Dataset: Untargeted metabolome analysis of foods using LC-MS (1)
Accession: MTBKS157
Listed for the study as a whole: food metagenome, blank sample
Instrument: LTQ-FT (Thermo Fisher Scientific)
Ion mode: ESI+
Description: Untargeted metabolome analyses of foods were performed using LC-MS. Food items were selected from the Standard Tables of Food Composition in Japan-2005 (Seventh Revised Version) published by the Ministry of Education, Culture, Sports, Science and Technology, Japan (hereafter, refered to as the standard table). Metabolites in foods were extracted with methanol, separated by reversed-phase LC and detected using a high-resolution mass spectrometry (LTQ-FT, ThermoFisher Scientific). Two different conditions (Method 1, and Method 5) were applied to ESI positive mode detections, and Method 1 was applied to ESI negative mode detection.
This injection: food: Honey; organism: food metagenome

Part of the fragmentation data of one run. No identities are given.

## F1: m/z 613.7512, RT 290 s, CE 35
390.002   999
587.640   849

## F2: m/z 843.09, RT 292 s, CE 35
653.168   999

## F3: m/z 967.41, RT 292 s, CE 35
764.449   999

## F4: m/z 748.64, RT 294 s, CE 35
379.073   999

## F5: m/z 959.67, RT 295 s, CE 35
297.359   999

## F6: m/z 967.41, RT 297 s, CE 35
680.698   999

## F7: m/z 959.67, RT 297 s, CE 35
717.955   727
785.694   999

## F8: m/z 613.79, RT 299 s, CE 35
243.905   999
495.186   617

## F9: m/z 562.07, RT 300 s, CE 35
483.106   999

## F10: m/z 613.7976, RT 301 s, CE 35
316.137   999
379.697   938

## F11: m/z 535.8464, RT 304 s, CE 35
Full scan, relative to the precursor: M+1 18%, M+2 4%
356.362   213
377.887   260
407.051   280
424.068   570
445.690   236
447.356   878
480.027   155
492.706   121
495.342   464
513.923   145
515.100   168
517.791   985
519.070   999
521.476   968

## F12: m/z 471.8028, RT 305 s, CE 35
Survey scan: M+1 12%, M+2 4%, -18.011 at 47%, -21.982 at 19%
253.307   133
391.969   79
412.911   230
418.183   132
419.249   101
420.277   66
426.196   99
427.285   633
430.758   999
450.991   273
453.850   457
455.822   141
457.849   253
459.266   255

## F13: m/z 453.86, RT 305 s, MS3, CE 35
363.821   999
378.523   40
379.701   72
381.397   32
408.808   318
438.845   35

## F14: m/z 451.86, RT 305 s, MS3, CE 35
361.996   999
406.976   172
407.604   22
439.655   330

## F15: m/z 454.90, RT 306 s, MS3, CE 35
308.089   279
363.629   258
364.854   706
381.032   220
437.134   999
440.042   296

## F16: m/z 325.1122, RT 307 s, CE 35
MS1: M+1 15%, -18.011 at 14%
163.015   137
163.893   40
212.948   37
228.983   32
241.197   50
253.023   150
258.984   178
268.178   719
269.145   793
271.082   120
281.228   31
289.044   999
307.120   157
315.881   99

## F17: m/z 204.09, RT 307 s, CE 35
95.887   83
110.031   110
113.968   659
126.053   405
127.071   152
138.011   233
143.981   131
150.027   139
155.901   213
161.992   88
162.975   138
167.961   999
186.138   521
187.169   110

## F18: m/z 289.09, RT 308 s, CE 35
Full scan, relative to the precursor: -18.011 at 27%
126.861   654
144.952   70
192.989   107
199.066   192
207.973   65
223.006   316
229.130   83
235.054   186
240.780   77
243.031   107
247.872   181
253.076   430
268.950   102
271.001   999

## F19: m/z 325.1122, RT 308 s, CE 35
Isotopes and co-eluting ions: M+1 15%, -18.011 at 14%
145.076   52
200.163   46
233.016   120
250.979   106
254.092   94
259.896   56
267.899   47
269.116   999
270.019   212
271.788   120
284.850   54
308.933   60
310.027   48
310.868   84

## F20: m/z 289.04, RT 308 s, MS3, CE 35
144.975   249
163.163   222
206.491   513
222.115   409
222.911   228
224.752   101
253.009   999
271.129   793

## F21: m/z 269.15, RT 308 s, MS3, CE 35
185.252   52
212.125   300
213.092   999
253.317   69

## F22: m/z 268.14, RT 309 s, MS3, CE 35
212.142   999
252.101   66

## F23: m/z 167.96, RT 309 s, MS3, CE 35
109.858   999
125.913   207
127.209   319

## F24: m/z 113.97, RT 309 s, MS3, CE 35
96.017   999

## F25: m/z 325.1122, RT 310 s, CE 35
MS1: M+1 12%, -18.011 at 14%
144.904   41
162.886   57
212.169   32
216.980   25
252.987   46
258.853   115
268.166   999
269.254   507
271.107   159
288.849   589
307.057   77

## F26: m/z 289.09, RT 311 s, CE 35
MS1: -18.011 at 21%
126.899   591
174.997   51
198.975   56
222.984   141
225.087   72
229.096   57
230.851   56
234.897   54
243.096   93
247.937   132
253.087   212
261.056   98
268.249   78
270.976   999

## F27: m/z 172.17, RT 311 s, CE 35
98.100   127
111.957   67
112.848   793
114.100   100
126.122   29
135.034   53
143.922   313
149.026   182
153.993   999
154.852   93
160.095   122
160.924   110

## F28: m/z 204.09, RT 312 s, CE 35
95.867   150
113.980   507
125.990   250
137.992   250
143.943   138
145.057   87
150.095   43
156.036   168
163.041   96
168.029   999
186.034   288

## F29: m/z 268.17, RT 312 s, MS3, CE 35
212.149   999
213.041   57
252.164   55
253.166   26

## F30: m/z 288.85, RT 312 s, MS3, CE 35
163.089   114
171.211   161
221.412   77
223.052   101
235.117   337
240.919   77
243.194   429
252.922   354
271.351   999

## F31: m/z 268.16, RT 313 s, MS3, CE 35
212.098   999
252.120   57

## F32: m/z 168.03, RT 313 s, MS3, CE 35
109.912   999
125.944   987
126.804   115
138.049   449
150.002   639
153.464   69

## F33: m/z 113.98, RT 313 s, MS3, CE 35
95.869   999

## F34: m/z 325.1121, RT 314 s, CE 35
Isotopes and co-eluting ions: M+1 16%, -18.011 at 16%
127.016   25
162.862   51
212.038   36
213.150   20
247.101   25
253.047   36
268.158   999
269.197   656
271.026   195
288.242   74
288.918   569
307.061   88

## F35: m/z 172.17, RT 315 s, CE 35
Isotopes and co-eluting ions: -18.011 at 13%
126.076   28
130.873   999
151.001   119
152.049   26
153.984   203
154.852   36

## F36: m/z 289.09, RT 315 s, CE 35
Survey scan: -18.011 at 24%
127.018   578
144.920   141
162.991   72
183.178   64
199.094   46
210.998   109
223.052   122
224.984   77
233.098   66
243.214   157
248.093   77
253.036   242
271.094   999
280.023   85

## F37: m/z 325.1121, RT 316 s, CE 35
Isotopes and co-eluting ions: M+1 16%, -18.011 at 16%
212.918   27
215.166   46
228.944   48
254.068   69
260.093   117
268.126   163
269.219   999
270.094   180
271.841   72
285.167   48
289.887   491
291.007   43
293.246   39
309.318   43

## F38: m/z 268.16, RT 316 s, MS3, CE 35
195.912   22
212.112   999
252.196   107

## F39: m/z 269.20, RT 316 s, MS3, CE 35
185.042   30
212.063   228
213.036   999
252.444   21
253.306   66

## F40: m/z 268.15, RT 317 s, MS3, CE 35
212.039   999
252.094   56

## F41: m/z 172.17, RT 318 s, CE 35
130.879   999
135.889   59
154.057   197
162.962   116

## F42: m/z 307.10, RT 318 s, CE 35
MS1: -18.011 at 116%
125.056   46
126.895   49
145.022   196
181.076   65
193.000   46
210.988   117
243.095   117
253.319   49
261.104   186
270.776   249
279.078   117
288.934   999
289.936   57
294.849   58

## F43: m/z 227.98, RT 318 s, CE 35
186.856   999
209.975   23

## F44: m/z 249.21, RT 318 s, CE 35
100.889   45
116.958   106
164.868   22
172.995   999
174.823   42
176.979   20
192.913   26
203.021   160
207.863   79
220.985   50
230.992   259

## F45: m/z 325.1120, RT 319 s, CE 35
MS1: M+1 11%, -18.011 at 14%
97.045   30
127.883   41
212.089   46
213.076   52
215.046   40
223.051   29
248.167   30
268.164   71
269.186   999
270.119   355
271.900   212
285.003   81
289.829   696
307.832   34

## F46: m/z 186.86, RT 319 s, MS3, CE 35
96.889   75
114.861   378
124.880   458
142.834   264
145.908   999
159.002   26
163.758   74

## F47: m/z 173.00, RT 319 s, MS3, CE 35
59.008   535
92.152   164
101.054   161
114.888   581
116.959   999

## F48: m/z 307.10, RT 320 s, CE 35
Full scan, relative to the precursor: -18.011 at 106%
127.024   112
144.960   443
146.834   34
162.926   41
222.821   43
224.873   35
241.138   88
243.021   201
253.194   56
258.999   78
260.945   355
271.009   384
288.999   999
298.734   32

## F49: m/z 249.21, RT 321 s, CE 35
100.968   53
116.920   42
136.914   27
173.017   999
174.954   112
176.160   24
189.029   23
203.234   80
208.152   25

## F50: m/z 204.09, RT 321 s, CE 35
95.923   146
113.950   559
125.969   278
127.013   29
137.987   290
144.029   132
144.970   53
150.018   106
155.974   152
162.143   46
163.018   128
168.000   999
185.931   326
187.049   34

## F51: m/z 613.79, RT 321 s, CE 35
358.000   180
409.102   380
442.364   999
467.101   139
568.323   854
583.630   795

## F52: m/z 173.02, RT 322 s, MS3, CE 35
58.900   179
114.831   400
116.843   999

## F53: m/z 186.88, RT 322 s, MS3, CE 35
96.832   178
114.800   277
124.785   325
135.936   32
142.945   256
145.852   999
163.763   79

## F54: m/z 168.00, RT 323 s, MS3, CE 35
68.755   28
97.600   27
107.946   21
109.988   999
121.819   59
125.014   33
125.897   319
126.958   184
137.966   329
139.769   42
149.900   791

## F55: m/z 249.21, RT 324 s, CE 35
100.855   67
116.888   108
158.863   30
173.052   999
174.876   91
189.030   37
191.002   21
193.121   30
202.932   142
221.050   27
231.061   144

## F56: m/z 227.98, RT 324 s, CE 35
186.885   999
207.209   25
210.085   52
210.992   29

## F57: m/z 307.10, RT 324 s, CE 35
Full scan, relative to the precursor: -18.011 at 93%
145.003   264
194.055   39
201.203   44
211.012   62
223.105   39
240.898   125
242.888   57
247.175   54
253.081   105
258.870   56
261.001   222
271.137   381
278.996   57
288.947   999

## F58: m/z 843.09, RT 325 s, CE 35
720.728   184
781.756   999
796.754   116
809.441   335

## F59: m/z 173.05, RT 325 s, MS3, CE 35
58.862   399
95.821   159
114.403   382
115.020   118
116.757   999
117.369   105
129.180   205

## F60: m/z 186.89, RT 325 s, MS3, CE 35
96.860   187
114.886   337
120.792   55
124.857   384
142.916   267
145.913   999
163.837   71

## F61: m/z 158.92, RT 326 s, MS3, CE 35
96.887   999
112.885   65
114.840   441
116.989   29

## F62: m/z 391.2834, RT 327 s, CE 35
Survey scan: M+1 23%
149.001   999
149.992   522
166.926   420
167.920   232
244.220   67
278.923   410
279.908   660
336.000   99
343.653   80
346.197   196
350.964   169
361.917   170
370.922   118
375.121   65

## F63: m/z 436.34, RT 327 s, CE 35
134.828   20
166.779   76
259.990   86
376.554   81
391.172   999

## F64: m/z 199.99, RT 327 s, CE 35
158.874   999

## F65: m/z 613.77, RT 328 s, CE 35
343.011   323
355.378   280
451.670   999
452.459   494
508.957   138
583.912   299
588.003   966
595.496   862

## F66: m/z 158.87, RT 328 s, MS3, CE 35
96.812   999
114.826   226
128.991   34
145.021   22

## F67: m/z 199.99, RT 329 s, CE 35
158.852   999
182.066   20
191.052   42

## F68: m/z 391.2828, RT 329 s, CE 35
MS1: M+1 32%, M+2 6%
148.987   999
149.994   495
168.044   28
261.988   120
279.344   301
279.991   554
302.008   46
331.796   40
332.949   43
346.180   148
350.885   78
371.408   163
374.083   253

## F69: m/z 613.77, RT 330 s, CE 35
522.884   382
558.472   454
563.302   596
592.471   999

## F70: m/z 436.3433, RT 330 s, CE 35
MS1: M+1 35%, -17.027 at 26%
332.011   30
391.010   999
391.650   35
404.101   56

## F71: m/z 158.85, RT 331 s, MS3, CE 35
96.875   999
114.834   238
116.913   24
117.949   28

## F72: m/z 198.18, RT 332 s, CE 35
66.988   172
68.994   273
79.015   150
93.005   305
95.002   399
97.039   776
99.951   254
107.029   397
110.847   302
114.114   193
120.915   290
156.931   487
162.970   292
180.211   999

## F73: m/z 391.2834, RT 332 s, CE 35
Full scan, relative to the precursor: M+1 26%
148.970   999
150.085   308
166.999   387
168.029   60
234.943   37
275.256   67
279.257   140
280.028   401
310.938   38
336.032   39
346.083   89
350.907   110
360.666   35
375.036   72

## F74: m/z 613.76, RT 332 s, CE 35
532.056   484
563.401   999
595.598   880
608.042   519

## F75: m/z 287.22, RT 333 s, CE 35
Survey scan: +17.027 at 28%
141.910   443
144.924   162
178.887   72
191.097   374
209.196   241
215.237   273
225.181   87
226.912   314
227.960   272
241.084   199
242.091   272
246.071   522
257.938   132
269.077   999

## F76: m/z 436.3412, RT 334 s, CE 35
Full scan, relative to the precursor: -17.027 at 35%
248.049   55
344.131   64
357.756   62
391.030   999
391.686   106

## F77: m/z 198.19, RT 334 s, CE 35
68.954   274
81.055   454
82.979   639
92.974   467
96.923   635
99.993   290
106.966   890
110.958   355
120.995   517
124.993   297
128.086   454
156.931   964
163.031   334
180.029   999

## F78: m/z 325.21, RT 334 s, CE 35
144.842   42
162.864   58
199.082   22
253.004   66
258.267   26
259.028   43
268.178   220
269.226   999
270.927   230
278.818   28
288.820   749
307.190   63

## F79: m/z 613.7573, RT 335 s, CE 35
482.963   999
501.470   793
553.182   643
563.960   582
595.337   314

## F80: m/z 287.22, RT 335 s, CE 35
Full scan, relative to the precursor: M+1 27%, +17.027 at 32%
175.029   70
199.071   101
207.125   97
220.842   91
223.102   139
225.012   216
227.067   70
239.249   92
241.120   284
245.797   97
251.209   211
269.215   999
270.296   65
275.306   64

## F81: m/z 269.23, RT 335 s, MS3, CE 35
212.053   263
213.168   999
253.309   90

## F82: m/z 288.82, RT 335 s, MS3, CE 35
163.047   999
225.012   657
243.098   454
252.509   685
253.254   627
261.080   627
271.133   338

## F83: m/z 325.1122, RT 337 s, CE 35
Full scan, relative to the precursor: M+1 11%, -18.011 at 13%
144.842   31
162.837   92
212.049   44
213.078   36
240.821   35
247.088   53
253.025   77
258.053   33
258.911   110
268.161   999
269.214   870
271.130   200
288.819   835
307.077   111

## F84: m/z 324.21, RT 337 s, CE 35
212.107   23
268.135   999

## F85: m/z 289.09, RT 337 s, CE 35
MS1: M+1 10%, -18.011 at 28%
126.915   453
144.855   182
162.857   65
180.891   55
192.807   48
207.164   70
223.019   165
225.074   80
235.159   57
243.094   100
247.899   62
252.990   419
260.898   54
270.980   999

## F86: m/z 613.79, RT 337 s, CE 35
297.005   782
357.270   999
468.811   305
576.733   476
586.221   492
589.913   897
598.283   695

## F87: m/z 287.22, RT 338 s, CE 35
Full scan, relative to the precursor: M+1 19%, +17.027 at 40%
122.842   426
127.104   150
163.070   762
173.064   143
174.860   398
188.899   374
199.048   999
211.204   491
225.028   140
241.032   621
244.994   200
246.045   858
269.128   686
271.106   140

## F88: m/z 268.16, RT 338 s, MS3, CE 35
212.064   999
213.053   45
252.231   52

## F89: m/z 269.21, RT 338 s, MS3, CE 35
212.068   368
213.095   999
253.152   46

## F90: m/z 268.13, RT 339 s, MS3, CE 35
212.121   999
252.160   52

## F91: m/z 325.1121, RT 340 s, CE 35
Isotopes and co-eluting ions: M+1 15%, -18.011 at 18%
144.840   34
162.856   54
212.128   48
252.954   20
258.732   128
268.172   999
269.270   823
271.086   175
288.337   103
288.978   479
307.025   79
